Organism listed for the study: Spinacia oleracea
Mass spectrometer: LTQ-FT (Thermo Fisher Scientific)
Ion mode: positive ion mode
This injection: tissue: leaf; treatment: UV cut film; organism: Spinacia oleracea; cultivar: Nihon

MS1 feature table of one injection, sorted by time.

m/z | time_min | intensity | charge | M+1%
345.527 | 6.57 | 1.6e4 | - | -
223.507 | 6.57 | 1.0e4 | - | -
345.542 | 6.60 | 2.9e4 | - | -
726.360 | 6.66 | 1.6e4 | - | -
769.212 | 6.72 | 3.0e4 | - | -
235.180 | 6.74 | 2.8e4 | - | -
1108.776 | 6.74 | 2.7e4 | - | -
364.270 | 6.74 | 1.6e4 | - | -
157.097 | 6.77 | 2.3e4 | - | -
157.097 | 6.77 | 1.5e4 | - | -
325.210 | 6.80 | 1.6e4 | - | -
811.272 | 6.86 | 2.0e4 | - | -
162.556 | 6.89 | 1.3e4 | - | -
614.247 | 6.89 | 9.3e3 | - | -
525.122 | 6.89 | 8.2e3 | - | -
1198.416 | 6.92 | 2.7e4 | 2 | 85
204.087 | 6.92 | 1.3e4 | - | -
289.092 | 6.92 | 1.2e4 | - | -
361.134 | 6.92 | 1.2e4 | - | -
1117.390 | 6.92 | 1.0e4 | 2 | 78
363.069 | 6.92 | 9.8e3 | - | -
705.186 | 6.95 | 1.8e4 | - | -
361.154 | 6.95 | 9.7e3 | - | -
1408.434 | 6.95 | 8.8e3 | - | -
1108.384 | 6.98 | 1.6e4 | 2 | 77
1009.347 | 6.98 | 1.5e4 | 1 | 40
425.256 | 6.98 | 1.4e4 | - | -
829.283 | 6.98 | 1.1e4 | - | -
1279.443 | 6.98 | 9.4e3 | 2 | 97
413.177 | 6.98 | 8.4e3 | - | -
885.250 | 7.01 | 2.7e4 | 1 | 31
864.321 | 7.01 | 2.1e4 | 1 | 37
1351.467 | 7.01 | 1.4e4 | 1 | 37
1206.439 | 7.01 | 1.2e4 | - | -
707.223 | 7.01 | 1.0e4 | - | -
1227.369 | 7.05 | 1.4e4 | 1 | 72
1066.315 | 7.05 | 1.4e4 | 1 | 59
493.117 | 7.05 | 1.1e4 | - | -
1386.502 | 7.05 | 8.8e3 | 1 | 72
1044.385 | 7.08 | 2.6e4 | 1 | 41
738.153 | 7.08 | 9.5e3 | - | -
783.217 | 7.08 | 8.2e3 | - | -
666.177 | 7.11 | 2.5e4 | - | -
1019.299 | 7.11 | 2.3e4 | - | -
242.087 | 7.11 | 1.1e4 | - | -
225.061 | 7.11 | 8.8e3 | - | -
495.115 | 7.14 | 1.5e4 | - | -
493.118 | 7.14 | 1.4e4 | - | -
552.868 | 7.14 | 1.1e4 | - | -
1047.305 | 7.17 | 2.0e4 | - | -
552.831 | 7.17 | 1.6e4 | - | -
425.259 | 7.17 | 1.1e4 | - | -
1026.373 | 7.17 | 1.0e4 | 1 | 79
1140.660 | 7.19 | 9.6e3 | - | -
351.069 | 7.19 | 8.7e3 | - | -
346.161 | 7.22 | 2.6e4 | - | -
193.071 | 7.22 | 2.3e4 | - | -
571.235 | 7.22 | 1.5e4 | - | -
425.282 | 7.22 | 9.7e3 | - | -
690.188 | 7.26 | 3.0e4 | - | -
614.262 | 7.26 | 2.7e4 | - | -
667.161 | 7.26 | 2.7e4 | - | -
614.287 | 7.26 | 2.1e4 | - | -
921.396 | 7.26 | 1.9e4 | - | -
324.060 | 7.26 | 1.8e4 | - | -
552.859 | 7.26 | 1.6e4 | - | -
460.717 | 7.26 | 1.4e4 | - | -
1097.707 | 7.26 | 8.9e3 | - | -
691.046 | 7.28 | 3.0e4 | - | -
552.840 | 7.28 | 2.5e4 | - | -
1105.651 | 7.28 | 1.9e4 | - | -
502.583 | 7.28 | 1.6e4 | - | -
345.527 | 7.28 | 9.1e3 | - | -
368.570 | 7.31 | 1.5e4 | - | -
428.037 | 7.31 | 1.1e4 | - | -
552.850 | 7.34 | 2.8e4 | - | -
789.779 | 7.34 | 2.5e4 | - | -
394.896 | 7.34 | 2.3e4 | - | -
425.270 | 7.34 | 2.1e4 | - | -
502.592 | 7.34 | 2.0e4 | - | -
460.710 | 7.34 | 1.9e4 | - | -
308.081 | 7.37 | 2.5e4 | - | -
789.761 | 7.37 | 2.3e4 | - | -
1382.047 | 7.37 | 1.8e4 | - | -
921.381 | 7.37 | 1.8e4 | - | -
425.264 | 7.37 | 1.6e4 | - | -
395.100 | 7.37 | 1.4e4 | - | -
449.630 | 7.37 | 1.3e4 | - | -
368.562 | 7.37 | 1.2e4 | - | -
159.113 | 7.37 | 9.4e3 | - | -
622.256 | 7.37 | 8.8e3 | - | -
566.158 | 7.37 | 7.9e3 | - | -
614.249 | 7.40 | 2.5e4 | - | -
1218.776 | 7.40 | 1.5e4 | 1 | 73
366.285 | 7.40 | 1.1e4 | - | -
649.200 | 7.43 | 2.3e4 | 2 | 56
460.702 | 7.43 | 1.6e4 | - | -
350.117 | 7.43 | 1.3e4 | - | -
159.112 | 7.43 | 1.2e4 | - | -
324.238 | 7.43 | 7.8e3 | - | -
